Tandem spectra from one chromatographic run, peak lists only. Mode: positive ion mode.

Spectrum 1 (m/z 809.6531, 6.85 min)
184.0739 ... 29
625.5117 ... 2
626.5184 ... 4
649.5096 ... 1
749.5023 ... 1
750.5116 ... 6
773.5102 ... 1
786.6008 ... 8
791.6404 ... 1
809.6422 ... 100

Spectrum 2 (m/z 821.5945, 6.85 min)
184.0738 ... 24
649.5233 ... 8
652.5351 ... 3
773.5090 ... 11
786.6098 ... 3
808.5891 ... 4
810.5977 ... 100
811.6023 ... 5
812.6031 ... 3
813.6185 ... 4
821.6058 ... 99

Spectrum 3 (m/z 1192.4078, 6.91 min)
184.0727 ... 11
786.5971 ... 100
787.6021 ... 81
788.6042 ... 26
808.5807 ... 7
809.5828 ... 10
810.5961 ... 46
811.6041 ... 42
812.6083 ... 13

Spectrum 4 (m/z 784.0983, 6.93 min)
184.0736 ... 100
185.0775 ... 8
758.5854 ... 3
761.5782 ... 4

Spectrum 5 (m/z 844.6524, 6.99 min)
184.0730 ... 11
786.5977 ... 100
844.6502 ... 22

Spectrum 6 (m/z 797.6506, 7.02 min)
184.0731 ... 26
614.5206 ... 1
625.5162 ... 1
656.5603 ... 1
738.5128 ... 2
749.5084 ... 2
779.6438 ... 1
786.5966 ... 13
797.6424 ... 100

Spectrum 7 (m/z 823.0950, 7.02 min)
184.0733 ... 60
309.2785 ... 5
603.5280 ... 4
625.5181 ... 8
626.5088 ... 9
626.5315 ... 3
649.5169 ... 12
650.5064 ... 6
651.5337 ... 5
653.5444 ... 4
675.5217 ... 8
676.5247 ... 7
721.5966 ... 5
749.4984 ... 12
750.5160 ... 4
775.5228 ... 14
776.5324 ... 5
786.5997 ... 72
787.5873 ... 37
787.6180 ... 18
788.5961 ... 5
788.6378 ... 7
799.4977 ... 5
799.5204 ... 11
800.5439 ... 13
808.5775 ... 69
809.5800 ... 65
810.5824 ... 28
810.6170 ... 17
811.5918 ... 18
811.6229 ... 15
812.6010 ... 14
812.6234 ... 9
813.6049 ... 20
813.6315 ... 10
823.0908 ... 100

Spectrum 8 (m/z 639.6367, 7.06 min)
88.1134 ... 42
264.2687 ... 7
516.5131 ... 2
534.5251 ... 21
552.5351 ... 10
622.3134 ... 4
639.6384 ... 100

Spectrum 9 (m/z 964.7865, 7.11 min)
413.2660 ... 17
574.5146 ... 100
964.7943 ... 61

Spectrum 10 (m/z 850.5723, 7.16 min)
184.0728 ... 82
667.5082 ... 4
762.6000 ... 11
763.6008 ... 100
791.4937 ... 51

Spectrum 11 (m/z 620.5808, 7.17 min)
89.0629 ... 2
133.0864 ... 4
177.1116 ... 1
195.1225 ... 1
239.1487 ... 22
277.2097 ... 1
299.2573 ... 2
407.3345 ... 1
421.3557 ... 3
435.3792 ... 2
537.2451 ... 1
585.4667 ... 2
603.4077 ... 2
620.5792 ... 100

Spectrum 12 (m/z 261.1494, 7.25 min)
98.9766 ... 46
99.9808 ... 12
141.0381 ... 100
160.0349 ... 8
201.0915 ... 27
201.1000 ... 9
261.1504 ... 10

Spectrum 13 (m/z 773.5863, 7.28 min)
184.0734 ... 100
185.0773 ... 11
579.5270 ... 6
601.4872 ... 4
601.5172 ... 4
725.5195 ... 10
762.5952 ... 73

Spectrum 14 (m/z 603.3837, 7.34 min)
88.1132 ... 45
264.2642 ... 11
265.2790 ... 100
279.1100 ... 11
586.4396 ... 16
603.3869 ... 16

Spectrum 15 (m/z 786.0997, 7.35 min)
184.0734 ... 100
767.6374 ... 3

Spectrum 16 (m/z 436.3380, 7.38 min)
71.0892 ... 4
149.0247 ... 93
167.0336 ... 38
252.1339 ... 7
261.1531 ... 3
271.9709 ... 7
279.1566 ... 8
391.2827 ... 100
419.3180 ... 13

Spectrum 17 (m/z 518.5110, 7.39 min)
89.0622 ... 6
133.0880 ... 3
151.0977 ... 35
319.2875 ... 5
333.2954 ... 5
333.3057 ... 2
393.2057 ... 2
438.3797 ... 3
459.2387 ... 2
501.4893 ... 1
518.5134 ... 100

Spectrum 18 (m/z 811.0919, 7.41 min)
146.9814 ... 10
184.0737 ... 100
605.5474 ... 21
627.5312 ... 68
628.5381 ... 6
751.5219 ... 88
752.5278 ... 11
784.5850 ... 5
788.6144 ... 12
811.1024 ... 35

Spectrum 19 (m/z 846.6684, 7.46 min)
184.0727 ... 12
788.6147 ... 100

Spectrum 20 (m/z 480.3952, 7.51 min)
59.0652 ... 3
88.1139 ... 91
89.1166 ... 40
90.1191 ... 6
373.0811 ... 3
445.3758 ... 6
463.3693 ... 6
480.3951 ... 100

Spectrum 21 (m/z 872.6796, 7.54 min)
184.0731 ... 9
814.6319 ... 100
872.6828 ... 43

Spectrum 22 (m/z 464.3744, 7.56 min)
74.0983 ... 53
88.1096 ... 3
171.1337 ... 3
431.1104 ... 3
447.0985 ... 3
447.1268 ... 2
464.3691 ... 100

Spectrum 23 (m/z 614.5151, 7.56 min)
83.0869 ... 2
89.0624 ... 2
100.1130 ... 16
209.0311 ... 2
221.0908 ... 4
222.0816 ... 2
224.0883 ... 1
266.9982 ... 4
268.9825 ... 2
268.9964 ... 1
281.0040 ... 2
281.0267 ... 2
283.0543 ... 3
284.0513 ... 1
295.0305 ... 3
309.0490 ... 3
313.2825 ... 4
315.2782 ... 8
316.2775 ... 4
317.2860 ... 1
339.2852 ... 2
341.2824 ... 2
357.0713 ... 10
358.0737 ... 7
359.0479 ... 1
359.0731 ... 6
429.2354 ... 2
549.3229 ... 4
563.3270 ... 10
577.5083 ... 1
579.3676 ... 3
579.3940 ... 2
579.5128 ... 20
597.3691 ... 3
597.4761 ... 3
614.5173 ... 100

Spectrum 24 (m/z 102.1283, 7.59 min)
58.0680 ... 4
60.0478 ... 55
60.0845 ... 39
102.1294 ... 100

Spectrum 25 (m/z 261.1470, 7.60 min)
98.9764 ... 84
99.9800 ... 9
101.9499 ... 9
135.0484 ... 44
140.9591 ... 45
141.0072 ... 17
141.0429 ... 45
160.0308 ... 71
178.0940 ... 13
201.0985 ... 100
201.1134 ... 40
219.1331 ... 28

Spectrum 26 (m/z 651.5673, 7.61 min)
59.0622 ... 13
88.1130 ... 5
89.1129 ... 1
261.1124 ... 5
261.1239 ... 1
261.1493 ... 1
264.2668 ... 3
321.3001 ... 2
356.2900 ... 2
462.3744 ... 1
534.5298 ... 7
552.5391 ... 5
563.4027 ... 2
564.4082 ... 3
633.6088 ... 1
651.5643 ... 100

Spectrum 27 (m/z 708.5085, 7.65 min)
88.1128 ... 2
439.1995 ... 2
495.2656 ... 13
551.3240 ... 16
607.3901 ... 22
663.4529 ... 48
708.5072 ... 100

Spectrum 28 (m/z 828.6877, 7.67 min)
184.0732 ... 44
630.6174 ... 18
638.5616 ... 5
638.5989 ... 8
645.4927 ... 16
648.6293 ... 37
666.6338 ... 100
762.5461 ... 4
762.5699 ... 11
768.5237 ... 5
768.5781 ... 5
769.4769 ... 28
769.5400 ... 3
769.5713 ... 4
770.6063 ... 5
776.5784 ... 5
785.5476 ... 10
809.6041 ... 4
810.6749 ... 10
821.6522 ... 51

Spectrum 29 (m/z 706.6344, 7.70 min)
57.0727 ... 6
88.1116 ... 4
184.0690 ... 6
184.0775 ... 13
565.5599 ... 100
706.6254 ... 20

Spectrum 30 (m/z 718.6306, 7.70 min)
83.0866 ... 4
100.1132 ... 64
133.0866 ... 4
184.0726 ... 100
185.0749 ... 22
319.1901 ... 3

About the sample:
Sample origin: Rattus norvegicus
Run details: strain: high capacity runner (HCR); time: 126 week of age; material: plasma; treatment: untrained control; sex: Male; method: RP LC-QTOF
Title: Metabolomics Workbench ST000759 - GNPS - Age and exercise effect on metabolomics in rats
